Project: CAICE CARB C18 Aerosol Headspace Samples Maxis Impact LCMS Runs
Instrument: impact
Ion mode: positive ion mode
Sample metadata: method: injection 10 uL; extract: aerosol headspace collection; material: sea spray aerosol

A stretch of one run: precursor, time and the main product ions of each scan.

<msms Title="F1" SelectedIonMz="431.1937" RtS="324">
<mz_array>165.092 183.091 225.105 241.141 255.115 283.145 284.147 295.144 313.156 314.164</mz_array>
<intensity_array>554 133 295 141 446 999 399 155 614 358</intensity_array>
</msms>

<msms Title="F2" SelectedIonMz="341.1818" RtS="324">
<mz_array>167.004 171.100 185.110 201.085 216.009 216.045 237.150 256.971 283.122 325.145</mz_array>
<intensity_array>698 688 666 816 784 816 999 677 935 720</intensity_array>
</msms>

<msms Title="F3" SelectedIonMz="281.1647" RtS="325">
<mz_array>98.974 116.975 121.043 171.064 174.902 194.116 201.041 219.086 237.104 279.154</mz_array>
<intensity_array>271 258 188 999 322 192 258 383 351 195</intensity_array>
</msms>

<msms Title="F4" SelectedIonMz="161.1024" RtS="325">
<mz_array>98.974 107.051 118.049 119.058 131.061 132.068 133.070 143.064 145.076 146.087</mz_array>
<intensity_array>141 89 129 130 235 999 122 82 260 152</intensity_array>
</msms>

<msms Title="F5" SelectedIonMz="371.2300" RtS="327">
<mz_array>147.092 153.061 161.023 162.969 178.932 196.945 219.045 283.054 298.011 309.069</mz_array>
<intensity_array>442 407 407 457 999 564 414 500 521 514</intensity_array>
</msms>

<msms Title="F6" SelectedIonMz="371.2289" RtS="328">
<mz_array>102.024 119.058 125.015 133.074 146.072 216.065 288.989 308.978 327.156 329.196</mz_array>
<intensity_array>444 379 470 366 359 483 385 385 490 999</intensity_array>
</msms>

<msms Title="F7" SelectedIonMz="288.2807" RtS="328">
<mz_array>106.089 120.066 131.059 174.018 184.094 199.121 245.077 246.092 247.099 271.211</mz_array>
<intensity_array>658 454 454 500 568 734 454 999 855 454</intensity_array>
</msms>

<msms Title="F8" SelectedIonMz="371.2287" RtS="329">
<mz_array>120.089 147.096 161.068 257.978 271.939 272.939 296.941 296.987 329.203 330.189</mz_array>
<intensity_array>263 329 271 276 304 362 317 263 999 399</intensity_array>
</msms>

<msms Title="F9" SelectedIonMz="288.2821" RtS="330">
<mz_array>107.085 113.026 159.094 163.152 181.053 212.925 216.041 245.085 246.090 247.096</mz_array>
<intensity_array>410 447 418 447 418 507 418 999 760 939</intensity_array>
</msms>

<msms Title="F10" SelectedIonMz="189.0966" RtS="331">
<mz_array>109.939 119.060 131.059 132.068 137.056 142.974 157.073 158.079 159.093 187.126</mz_array>
<intensity_array>100 139 204 219 116 139 109 216 999 102</intensity_array>
</msms>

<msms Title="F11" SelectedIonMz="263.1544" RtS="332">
<mz_array>95.089 145.080 161.978 163.028 186.922 193.133 205.136 221.086 247.092 261.111</mz_array>
<intensity_array>662 652 608 662 586 608 652 999 597 760</intensity_array>
</msms>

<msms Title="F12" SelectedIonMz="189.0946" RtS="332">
<mz_array>92.037 131.059 131.953 141.035 143.062 145.074 150.011 158.985 159.092 171.090</mz_array>
<intensity_array>134 335 123 118 116 217 134 120 999 276</intensity_array>
</msms>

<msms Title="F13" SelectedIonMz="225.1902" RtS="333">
<mz_array>109.063 116.067 135.058 139.157 143.117 143.145 165.131 165.957 185.931 210.123</mz_array>
<intensity_array>129 83 89 86 999 90 86 84 102 156</intensity_array>
</msms>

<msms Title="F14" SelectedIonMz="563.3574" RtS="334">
<mz_array>135.082 271.934 274.989 296.156 333.166 368.183 374.149 441.935 475.319 495.823</mz_array>
<intensity_array>999 953 921 984 921 859 890 921 953 906</intensity_array>
</msms>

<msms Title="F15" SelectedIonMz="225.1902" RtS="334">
<mz_array>72.039 108.087 122.106 143.118 143.135 144.117 148.050 155.085 198.064 209.112</mz_array>
<intensity_array>195 202 186 999 384 237 192 186 189 227</intensity_array>
</msms>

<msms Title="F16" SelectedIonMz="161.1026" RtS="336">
<mz_array>128.965 131.062 132.068 132.912 134.079 145.078 146.082 147.033 147.086 159.091</mz_array>
<intensity_array>90 280 999 65 70 211 80 68 67 77</intensity_array>
</msms>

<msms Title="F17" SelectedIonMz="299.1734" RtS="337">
<mz_array>112.926 115.003 158.083 177.085 182.060 190.934 195.089 271.102 286.122 289.135</mz_array>
<intensity_array>783 756 837 756 796 851 769 810 999 905</intensity_array>
</msms>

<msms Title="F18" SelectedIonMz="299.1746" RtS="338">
<mz_array>149.138 153.123 157.079 197.119 209.057 224.062 230.106 253.092 269.190 279.126</mz_array>
<intensity_array>740 766 999 921 921 766 726 844 752 856</intensity_array>
</msms>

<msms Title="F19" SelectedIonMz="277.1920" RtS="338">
<mz_array>132.954 133.077 135.092 156.886 171.139 173.099 173.966 217.083 219.100 275.212</mz_array>
<intensity_array>196 154 223 250 999 151 181 154 201 181</intensity_array>
</msms>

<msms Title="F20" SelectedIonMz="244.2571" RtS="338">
<mz_array>143.086 157.075 158.080 159.092 160.097 167.097 174.005 185.107 204.101 227.153</mz_array>
<intensity_array>196 231 201 999 278 145 147 212 210 318</intensity_array>
</msms>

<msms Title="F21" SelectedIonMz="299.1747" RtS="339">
<mz_array>85.902 98.975 112.045 145.005 145.134 149.019 246.031 257.187 271.102 286.124</mz_array>
<intensity_array>829 999 760 738 670 738 738 988 931 715</intensity_array>
</msms>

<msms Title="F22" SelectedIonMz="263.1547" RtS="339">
<mz_array>98.976 121.060 123.101 131.059 142.988 143.062 184.105 227.039 249.117 250.111</mz_array>
<intensity_array>916 666 738 773 726 999 749 690 797 880</intensity_array>
</msms>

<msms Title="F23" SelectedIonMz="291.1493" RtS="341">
<mz_array>56.076 131.082 171.139 178.921 210.084 213.149 221.098 247.095 247.202 289.109</mz_array>
<intensity_array>180 194 227 196 208 188 160 999 158 304</intensity_array>
</msms>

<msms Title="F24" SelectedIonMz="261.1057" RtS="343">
<mz_array>98.975 123.084 143.061 144.071 145.078 156.085 157.042 158.996 159.092 175.973</mz_array>
<intensity_array>807 208 999 247 221 146 139 172 188 137</intensity_array>
</msms>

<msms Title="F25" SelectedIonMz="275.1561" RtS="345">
<mz_array>46.971 105.069 131.061 132.065 132.959 149.072 150.069 150.972 157.003 195.070</mz_array>
<intensity_array>160 126 999 219 215 143 128 166 130 136</intensity_array>
</msms>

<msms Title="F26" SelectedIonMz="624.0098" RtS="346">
<mz_array>477.988 540.007 558.013 622.028</mz_array>
<intensity_array>54 112 45 999</intensity_array>
</msms>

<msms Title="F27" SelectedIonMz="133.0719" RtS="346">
<mz_array>55.936 59.026 62.989 92.049 93.052 104.044 106.062 118.053 121.089 131.061</mz_array>
<intensity_array>259 229 259 999 788 241 282 564 223 694</intensity_array>
</msms>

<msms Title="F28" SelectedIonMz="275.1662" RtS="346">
<mz_array>104.049 131.060 132.063 149.072</mz_array>
<intensity_array>52 999 106 152</intensity_array>
</msms>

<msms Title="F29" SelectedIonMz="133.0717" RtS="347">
<mz_array>45.983 68.048 92.047 93.051 106.064 116.048 118.054 119.047 130.918 131.059</mz_array>
<intensity_array>296 342 999 329 335 271 567 799 258 554</intensity_array>
</msms>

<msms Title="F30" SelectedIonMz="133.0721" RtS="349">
<mz_array>48.916 52.945 91.040 92.050 93.052 106.064 118.053 118.070 119.060 131.063</mz_array>
<intensity_array>240 177 228 999 181 202 544 207 211 177</intensity_array>
</msms>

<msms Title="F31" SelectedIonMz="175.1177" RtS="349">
<mz_array>92.049 98.973 104.052 131.060 132.068 133.072 145.076 146.083 147.085</mz_array>
<intensity_array>81 83 41 530 999 75 137 60 54</intensity_array>
</msms>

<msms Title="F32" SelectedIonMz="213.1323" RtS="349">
<mz_array>114.944 130.965 132.958 142.953 144.073 149.960 158.937 173.964 191.975 211.097</mz_array>
<intensity_array>323 160 999 776 131 164 229 156 149 245</intensity_array>
</msms>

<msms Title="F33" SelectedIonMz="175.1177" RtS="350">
<mz_array>98.979 119.060 131.061 132.068 133.072 145.076 146.082</mz_array>
<intensity_array>43 81 263 999 127 177 45</intensity_array>
</msms>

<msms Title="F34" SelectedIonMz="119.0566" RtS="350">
<mz_array>91.983 92.049 107.074 119.060</mz_array>
<intensity_array>85 82 90 999</intensity_array>
</msms>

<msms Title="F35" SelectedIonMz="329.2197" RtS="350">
<mz_array>131.061 133.075 136.048 174.126 183.138 194.127 211.006 240.026 289.981 311.144</mz_array>
<intensity_array>760 999 746 788 760 760 760 816 844 816</intensity_array>
</msms>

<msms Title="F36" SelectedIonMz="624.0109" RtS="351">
<mz_array>477.989 540.007 558.017 622.029</mz_array>
<intensity_array>54 152 55 999</intensity_array>
</msms>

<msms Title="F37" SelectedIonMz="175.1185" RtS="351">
<mz_array>119.061 131.060 132.068 133.075 134.077 145.076 146.082 159.091</mz_array>
<intensity_array>85 429 999 106 46 129 56 107</intensity_array>
</msms>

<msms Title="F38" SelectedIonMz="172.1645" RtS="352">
<mz_array>48.010 102.091 115.054 131.061 132.068 133.076 145.075 146.090 157.080 161.095</mz_array>
<intensity_array>67 100 116 388 999 97 160 66 102 108</intensity_array>
</msms>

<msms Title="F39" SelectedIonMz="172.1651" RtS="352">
<mz_array>102.091 117.070 119.059 131.060 132.069 133.077 144.082 145.077 156.926 159.079</mz_array>
<intensity_array>57 60 153 313 999 60 106 299 69 58</intensity_array>
</msms>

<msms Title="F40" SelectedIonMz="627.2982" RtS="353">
<mz_array>271.139 277.076 289.148 295.088 307.161 313.099 333.142 351.149 369.160 370.162</mz_array>
<intensity_array>420 578 436 373 513 507 999 766 711 308</intensity_array>
</msms>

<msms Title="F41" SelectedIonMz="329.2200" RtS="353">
<mz_array>132.957 188.090 198.071 212.876 238.117 239.050 253.282 259.149 273.343 323.079</mz_array>
<intensity_array>611 643 643 699 733 622 622 999 643 632</intensity_array>
</msms>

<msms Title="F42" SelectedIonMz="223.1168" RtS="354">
<mz_array>105.070 119.058 131.086 145.065 146.075 149.021 161.096 207.085 208.099 221.110</mz_array>
<intensity_array>591 256 349 292 431 382 481 637 999 282</intensity_array>
</msms>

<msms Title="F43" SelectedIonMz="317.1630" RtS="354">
<mz_array>98.975 124.118 164.116 169.090 203.106 261.146 262.143 273.112 301.139 315.169</mz_array>
<intensity_array>451 387 467 333 500 999 338 521 370 435</intensity_array>
</msms>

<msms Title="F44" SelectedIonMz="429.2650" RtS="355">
<mz_array>98.070 119.088 183.054 205.034 215.031 296.958 300.905 314.126 352.168 387.230</mz_array>
<intensity_array>693 613 715 682 670 625 761 942 647 999</intensity_array>
</msms>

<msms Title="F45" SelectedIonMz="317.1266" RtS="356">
<mz_array>98.976 203.101 211.071 230.045 239.161 247.106 249.102 261.070 261.145 275.161</mz_array>
<intensity_array>218 999 239 259 376 275 226 307 230 226</intensity_array>
</msms>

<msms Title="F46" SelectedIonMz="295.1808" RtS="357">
<mz_array>119.082 135.119 147.127 149.023 150.027 153.990 161.101 163.110 179.102 233.992</mz_array>
<intensity_array>102 161 60 999 92 62 63 144 60 70</intensity_array>
</msms>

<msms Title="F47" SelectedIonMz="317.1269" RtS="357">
<mz_array>157.075 163.111 179.066 203.107 223.098 247.097 256.030 271.892 274.106 315.161</mz_array>
<intensity_array>554 772 527 890 554 572 554 590 808 999</intensity_array>
</msms>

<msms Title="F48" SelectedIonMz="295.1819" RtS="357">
<mz_array>98.976 128.032 149.024 150.027 163.114 164.152 204.926 213.055 256.969 292.982</mz_array>
<intensity_array>168 141 999 263 192 146 141 161 192 229</intensity_array>
</msms>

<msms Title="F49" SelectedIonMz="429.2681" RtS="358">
<mz_array>110.079 227.030 251.095 276.994 283.148 345.132 357.690 385.171 387.228 427.211</mz_array>
<intensity_array>743 717 909 743 717 730 756 781 999 704</intensity_array>
</msms>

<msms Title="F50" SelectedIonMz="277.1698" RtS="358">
<mz_array>98.976 121.028 149.022 149.066 150.029 156.890 174.901 175.076 211.032 215.180</mz_array>
<intensity_array>296 212 999 209 242 232 367 256 289 215</intensity_array>
</msms>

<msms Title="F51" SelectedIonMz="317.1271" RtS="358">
<mz_array>173.107 197.085 199.089 219.139 232.965 233.107 237.188 245.078 257.116 299.218</mz_array>
<intensity_array>690 999 946 575 539 849 566 857 831 707</intensity_array>
</msms>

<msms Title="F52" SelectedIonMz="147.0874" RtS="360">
<mz_array>119.060 131.060 132.068 133.072</mz_array>
<intensity_array>136 612 999 68</intensity_array>
</msms>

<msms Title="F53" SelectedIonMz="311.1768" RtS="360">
<mz_array>145.976 149.023 149.063 175.119 191.110 207.138 209.116 209.996 237.113 309.158</mz_array>
<intensity_array>139 999 146 149 166 207 471 142 168 197</intensity_array>
</msms>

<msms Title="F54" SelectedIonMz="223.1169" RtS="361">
<mz_array>180.066 181.078 193.077 194.084 195.093 196.096 207.093 208.100</mz_array>
<intensity_array>45 47 44 126 999 112 112 140</intensity_array>
</msms>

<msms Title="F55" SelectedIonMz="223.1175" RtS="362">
<mz_array>180.068 181.077 193.076 194.084 195.093 196.097 207.093 208.100</mz_array>
<intensity_array>42 46 43 84 999 142 127 108</intensity_array>
</msms>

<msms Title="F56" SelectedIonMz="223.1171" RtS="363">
<mz_array>118.921 180.066 182.081 193.082 194.085 194.996 195.093 196.096 207.089 208.100</mz_array>
<intensity_array>49 48 48 64 150 41 999 121 97 189</intensity_array>
</msms>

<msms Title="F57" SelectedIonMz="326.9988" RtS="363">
<mz_array>63.057 98.983 107.095 161.101 165.940 250.998 267.181 283.181 287.902 295.062</mz_array>
<intensity_array>123 999 107 107 121 154 121 117 162 125</intensity_array>
</msms>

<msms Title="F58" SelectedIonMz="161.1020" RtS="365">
<mz_array>84.950 92.042 94.070 105.055 119.062 131.063 132.068 133.076 142.088 145.077</mz_array>
<intensity_array>105 121 121 133 270 696 999 203 119 275</intensity_array>
</msms>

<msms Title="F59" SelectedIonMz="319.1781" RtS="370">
<mz_array>140.104 178.995 192.071 203.125 209.083 235.158 254.048 261.143 299.244 317.233</mz_array>
<intensity_array>782 753 710 840 782 724 753 999 782 739</intensity_array>
</msms>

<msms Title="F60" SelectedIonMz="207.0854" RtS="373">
<mz_array>102.926 115.013 129.044 132.042 133.056 133.079 136.041 145.081 164.040 180.082</mz_array>
<intensity_array>358 320 999 310 289 465 294 331 363 411</intensity_array>
</msms>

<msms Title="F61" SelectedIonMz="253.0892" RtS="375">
<mz_array>113.059 127.076 130.965 135.117 141.092 185.924 206.086 207.090 235.088 238.080</mz_array>
<intensity_array>202 294 189 209 999 211 476 430 603 180</intensity_array>
</msms>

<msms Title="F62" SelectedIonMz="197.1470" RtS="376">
<mz_array>76.065 91.058 93.070 98.977 100.993 105.070 116.981 135.116 137.031 141.092</mz_array>
<intensity_array>143 234 173 999 228 182 189 323 184 143</intensity_array>
</msms>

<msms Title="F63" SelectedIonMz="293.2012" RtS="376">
<mz_array>139.047 149.027 157.054 175.068 212.977 225.069 227.096 245.115 247.102 291.153</mz_array>
<intensity_array>780 999 754 710 692 587 877 587 763 657</intensity_array>
</msms>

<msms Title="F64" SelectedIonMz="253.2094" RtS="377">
<mz_array>113.060 127.074 132.959 141.092 142.096 155.111 173.978 197.154 207.096 235.087</mz_array>
<intensity_array>248 201 193 999 164 118 130 132 228 119</intensity_array>
</msms>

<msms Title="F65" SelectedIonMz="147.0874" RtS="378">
<mz_array>119.061 131.061 132.069 133.071</mz_array>
<intensity_array>182 423 999 159</intensity_array>
</msms>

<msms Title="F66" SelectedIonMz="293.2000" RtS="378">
<mz_array>143.033 149.018 163.990 168.919 180.112 186.941 203.940 247.104 248.110 291.157</mz_array>
<intensity_array>688 999 645 688 634 903 784 988 849 935</intensity_array>
</msms>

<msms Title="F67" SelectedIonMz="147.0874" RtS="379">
<mz_array>104.048 119.061 131.061 132.068 133.070</mz_array>
<intensity_array>70 85 450 999 42</intensity_array>
</msms>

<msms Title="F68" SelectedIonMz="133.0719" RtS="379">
<mz_array>79.037 82.991 91.040 92.047 92.907 103.055 106.064 118.052 120.089 131.057</mz_array>
<intensity_array>466 423 322 771 533 356 389 567 322 999</intensity_array>
</msms>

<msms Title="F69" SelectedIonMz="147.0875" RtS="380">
<mz_array>104.049 119.061 131.061 132.068</mz_array>
<intensity_array>47 84 460 999</intensity_array>
</msms>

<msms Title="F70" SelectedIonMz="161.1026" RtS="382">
<mz_array>98.979 104.049 115.009 119.063 130.066 131.060 132.068 133.072 145.079 146.088</mz_array>
<intensity_array>116 127 96 191 96 320 999 190 201 193</intensity_array>
</msms>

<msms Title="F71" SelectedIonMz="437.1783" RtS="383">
<mz_array>143.005 208.853 236.141 237.090 249.929 260.960 303.125 320.098 328.942 428.136</mz_array>
<intensity_array>634 707 682 646 719 707 999 682 755 743</intensity_array>
</msms>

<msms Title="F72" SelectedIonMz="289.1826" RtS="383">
<mz_array>145.076 146.080 147.076 163.085 167.919 186.026 187.096 225.944 234.120 252.944</mz_array>
<intensity_array>999 175 76 200 74 54 48 45 53 54</intensity_array>
</msms>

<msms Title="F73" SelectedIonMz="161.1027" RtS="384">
<mz_array>92.058 93.053 98.976 119.059 131.063 132.070 133.069 145.076 146.084 148.990</mz_array>
<intensity_array>134 136 265 265 636 999 213 258 307 141</intensity_array>
</msms>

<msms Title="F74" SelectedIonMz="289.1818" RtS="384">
<mz_array>119.058 145.079 146.079 163.089 195.106 207.067 209.926 227.948 229.103 247.138</mz_array>
<intensity_array>105 999 103 145 101 112 101 184 152 107</intensity_array>
</msms>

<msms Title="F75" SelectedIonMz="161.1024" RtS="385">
<mz_array>47.910 92.048 96.880 119.060 131.058 132.069 133.065 145.078 146.089 148.105</mz_array>
<intensity_array>75 65 69 75 378 999 121 161 112 62</intensity_array>
</msms>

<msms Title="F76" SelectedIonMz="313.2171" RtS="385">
<mz_array>132.067 133.075 145.074 158.083 171.093 185.104 186.119 213.135 229.173 247.119</mz_array>
<intensity_array>984 472 999 753 908 441 381 426 748 436</intensity_array>
</msms>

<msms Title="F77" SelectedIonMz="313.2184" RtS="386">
<mz_array>121.064 131.097 132.068 145.076 171.100 185.110 187.122 213.142 233.157 234.153</mz_array>
<intensity_array>432 462 999 475 413 561 444 537 950 611</intensity_array>
</msms>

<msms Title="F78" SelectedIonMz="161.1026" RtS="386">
<mz_array>92.050 93.049 99.979 103.051 112.956 119.061 131.060 132.068 143.062 146.082</mz_array>
<intensity_array>77 72 74 87 87 125 398 999 80 74</intensity_array>
</msms>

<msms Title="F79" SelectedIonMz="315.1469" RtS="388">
<mz_array>167.071 172.999 174.031 174.107 176.971 206.078 208.994 216.957 235.076 239.029</mz_array>
<intensity_array>935 856 824 824 887 808 951 999 904 919</intensity_array>
</msms>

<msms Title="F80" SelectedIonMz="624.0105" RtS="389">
<mz_array>393.968 475.990 477.988 540.005 622.028</mz_array>
<intensity_array>52 43 76 143 999</intensity_array>
</msms>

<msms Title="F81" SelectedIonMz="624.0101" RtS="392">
<mz_array>477.989 540.005 622.029</mz_array>
<intensity_array>78 137 999</intensity_array>
</msms>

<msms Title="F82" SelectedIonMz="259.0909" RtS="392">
<mz_array>98.974 102.033 129.046 130.041 131.060 147.054 157.064 231.078 232.088 233.091</mz_array>
<intensity_array>189 185 999 220 390 161 204 137 453 146</intensity_array>
</msms>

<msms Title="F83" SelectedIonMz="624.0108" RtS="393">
<mz_array>477.988 540.007 558.016 622.028</mz_array>
<intensity_array>46 139 64 999</intensity_array>
</msms>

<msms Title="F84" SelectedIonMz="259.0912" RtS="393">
<mz_array>102.035 104.048 129.045 130.041 131.061 147.056 156.056 157.064 232.087 233.089</mz_array>
<intensity_array>112 106 999 232 599 162 84 202 499 64</intensity_array>
</msms>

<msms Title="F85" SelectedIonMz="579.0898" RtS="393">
<mz_array>260.093 321.025 323.018 339.031 340.034 341.033 342.030 349.027 350.029 351.027</mz_array>
<intensity_array>47 155 60 999 188 428 130 428 150 224</intensity_array>
</msms>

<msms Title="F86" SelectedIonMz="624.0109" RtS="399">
<mz_array>477.990 540.005 558.015 622.028</mz_array>
<intensity_array>50 133 48 999</intensity_array>
</msms>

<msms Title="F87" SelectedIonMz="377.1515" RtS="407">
<mz_array>130.134 216.103 245.123 291.131 297.110 317.142 318.145 335.153 336.153 353.167</mz_array>
<intensity_array>147 140 189 163 182 890 254 999 226 319</intensity_array>
</msms>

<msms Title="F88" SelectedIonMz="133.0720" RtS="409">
<mz_array>79.993 82.003 92.050 93.052 117.126 118.055 119.059 131.057 133.076</mz_array>
<intensity_array>49 48 211 66 39 89 68 106 999</intensity_array>
</msms>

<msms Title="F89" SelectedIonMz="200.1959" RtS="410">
<mz_array>84.105 98.974 134.971 137.105 138.090 151.051 166.035 173.101 183.081 188.917</mz_array>
<intensity_array>162 999 175 175 189 179 206 165 165 179</intensity_array>
</msms>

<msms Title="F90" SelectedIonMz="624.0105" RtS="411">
<mz_array>393.965 477.990 540.007 622.030</mz_array>
<intensity_array>43 62 155 999</intensity_array>
</msms>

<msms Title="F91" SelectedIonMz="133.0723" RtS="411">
<mz_array>53.060 55.062 81.058 91.044 92.048 93.055 106.062 118.053 119.056 131.058</mz_array>
<intensity_array>251 315 251 298 999 251 245 520 590 771</intensity_array>
</msms>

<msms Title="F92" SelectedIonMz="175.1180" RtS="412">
<mz_array>62.055 98.974 119.063 131.060 132.069 133.077 144.058 145.075 159.092 165.017</mz_array>
<intensity_array>44 86 126 438 999 170 44 270 152 44</intensity_array>
</msms>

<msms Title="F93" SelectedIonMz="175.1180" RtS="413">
<mz_array>98.974 119.062 131.062 132.069 133.073 134.081 145.077 146.083 159.094</mz_array>
<intensity_array>126 69 412 999 149 68 77 72 82</intensity_array>
</msms>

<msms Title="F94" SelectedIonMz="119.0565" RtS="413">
<mz_array>45.042 53.079 68.960 88.085 92.045 93.049 107.073 116.063</mz_array>
<intensity_array>999 561 806 596 561 754 946 806</intensity_array>
</msms>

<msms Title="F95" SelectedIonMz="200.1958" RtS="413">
<mz_array>98.975 100.982 116.983 119.060 144.065 144.954 145.072 158.014 177.094 200.199</mz_array>
<intensity_array>999 270 208 196 263 193 186 221 159 238</intensity_array>
</msms>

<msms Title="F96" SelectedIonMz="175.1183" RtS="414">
<mz_array>119.061 131.061 132.069 133.072 145.077 146.085 159.095</mz_array>
<intensity_array>64 339 999 148 200 65 77</intensity_array>
</msms>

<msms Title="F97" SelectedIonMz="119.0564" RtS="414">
<mz_array>89.978 93.051 104.107 119.059</mz_array>
<intensity_array>78 66 70 999</intensity_array>
</msms>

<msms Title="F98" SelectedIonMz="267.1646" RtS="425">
<mz_array>98.984 105.047 119.062 121.084 126.969 167.917 194.953 197.103 227.938 233.062</mz_array>
<intensity_array>999 134 137 154 144 156 156 132 161 137</intensity_array>
</msms>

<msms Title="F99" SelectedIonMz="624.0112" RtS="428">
<mz_array>477.989 540.005 558.014 622.028</mz_array>
<intensity_array>66 199 71 999</intensity_array>
</msms>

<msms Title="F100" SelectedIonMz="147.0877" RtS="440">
<mz_array>104.053 119.061 131.060 132.069 133.072 147.091</mz_array>
<intensity_array>49 108 531 999 99 444</intensity_array>
</msms>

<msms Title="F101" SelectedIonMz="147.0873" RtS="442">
<mz_array>104.050 119.061 131.060 132.069 133.073</mz_array>
<intensity_array>58 142 456 999 95</intensity_array>
</msms>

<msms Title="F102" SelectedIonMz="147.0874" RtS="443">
<mz_array>119.060 131.060 132.069 133.074</mz_array>
<intensity_array>125 454 999 72</intensity_array>
</msms>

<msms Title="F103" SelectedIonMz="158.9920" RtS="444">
<mz_array>71.068 76.893 87.934 98.976 127.064 131.061 131.998 132.069 145.076 155.911</mz_array>
<intensity_array>121 109 111 224 119 491 129 999 167 113</intensity_array>
</msms>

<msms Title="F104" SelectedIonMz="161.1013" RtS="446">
<mz_array>101.948 104.045 116.983 118.055 120.080 121.970 131.060 132.069 145.076 146.111</mz_array>
<intensity_array>102 104 102 117 126 117 461 999 235 113</intensity_array>
</msms>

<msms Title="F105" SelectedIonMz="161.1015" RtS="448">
<mz_array>98.974 111.070 119.060 121.067 131.060 132.070 133.073 145.077 145.983 155.066</mz_array>
<intensity_array>100 100 143 104 729 999 327 229 133 104</intensity_array>
</msms>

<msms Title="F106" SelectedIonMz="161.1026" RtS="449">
<mz_array>104.049 119.059 120.080 127.911 131.060 132.069 133.067 143.060 145.077 146.084</mz_array>
<intensity_array>109 104 96 92 459 999 185 89 155 96</intensity_array>
</msms>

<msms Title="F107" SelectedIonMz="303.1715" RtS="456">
<mz_array>118.994 121.014 137.010 153.003 171.015 203.092 212.234 221.104 237.100 285.175</mz_array>
<intensity_array>262 999 755 485 425 378 372 425 268 236</intensity_array>
</msms>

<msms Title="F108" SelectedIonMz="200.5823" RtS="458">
<mz_array>73.014 98.975 99.983 116.974 119.067 126.968 132.071 145.082 157.048 158.060</mz_array>
<intensity_array>125 999 129 127 100 125 148 119 131 127</intensity_array>
</msms>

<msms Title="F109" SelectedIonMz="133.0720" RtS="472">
<mz_array>64.901 64.914 92.048 93.056 107.079 117.040 118.050 126.964 131.058</mz_array>
<intensity_array>155 236 999 212 212 143 469 159 261</intensity_array>
</msms>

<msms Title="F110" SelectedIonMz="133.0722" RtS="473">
<mz_array>45.986 91.047 91.980 92.050 92.865 93.057 121.091 122.883 131.058 133.076</mz_array>
<intensity_array>58 61 56 222 60 54 48 80 122 999</intensity_array>
</msms>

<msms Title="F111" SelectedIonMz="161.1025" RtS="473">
<mz_array>104.044 105.069 119.058 120.082 121.968 131.036 131.062 132.067 133.070 145.074</mz_array>
<intensity_array>88 86 165 100 117 106 396 999 136 248</intensity_array>
</msms>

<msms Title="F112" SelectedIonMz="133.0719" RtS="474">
<mz_array>46.943 51.906 68.033 74.036 92.048 104.044 116.084 118.051 126.961 131.063</mz_array>
<intensity_array>356 261 617 391 930 452 313 999 348 391</intensity_array>
</msms>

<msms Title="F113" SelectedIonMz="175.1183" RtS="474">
<mz_array>92.985 104.053 119.062 131.060 132.069 133.073 134.080 145.078 146.081 159.092</mz_array>
<intensity_array>63 56 110 223 999 166 42 202 72 68</intensity_array>
</msms>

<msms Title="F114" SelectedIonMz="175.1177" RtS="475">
<mz_array>119.059 131.060 132.069 133.072 145.079</mz_array>
<intensity_array>69 202 999 118 181</intensity_array>
</msms>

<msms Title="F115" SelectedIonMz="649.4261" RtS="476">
<mz_array>158.016 231.998 275.167 343.129 378.844 396.850 451.281 487.086 534.749 631.118</mz_array>
<intensity_array>879 999 965 896 810 879 827 793 793 896</intensity_array>
</msms>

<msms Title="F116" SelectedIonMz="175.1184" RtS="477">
<mz_array>119.062 131.060 132.068 133.068 133.094 145.078 146.087 159.092</mz_array>
<intensity_array>143 274 999 85 45 189 53 72</intensity_array>
</msms>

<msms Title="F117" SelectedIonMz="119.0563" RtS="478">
<mz_array>69.961 92.051 92.077 106.071 107.070</mz_array>
<intensity_array>410 999 631 421 431</intensity_array>
</msms>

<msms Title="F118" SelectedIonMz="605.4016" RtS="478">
<mz_array>118.967 250.052 268.998 314.212 336.935 431.844 454.981 462.913 545.091 603.536</mz_array>
<intensity_array>741 725 741 693 806 709 999 757 725 757</intensity_array>
</msms>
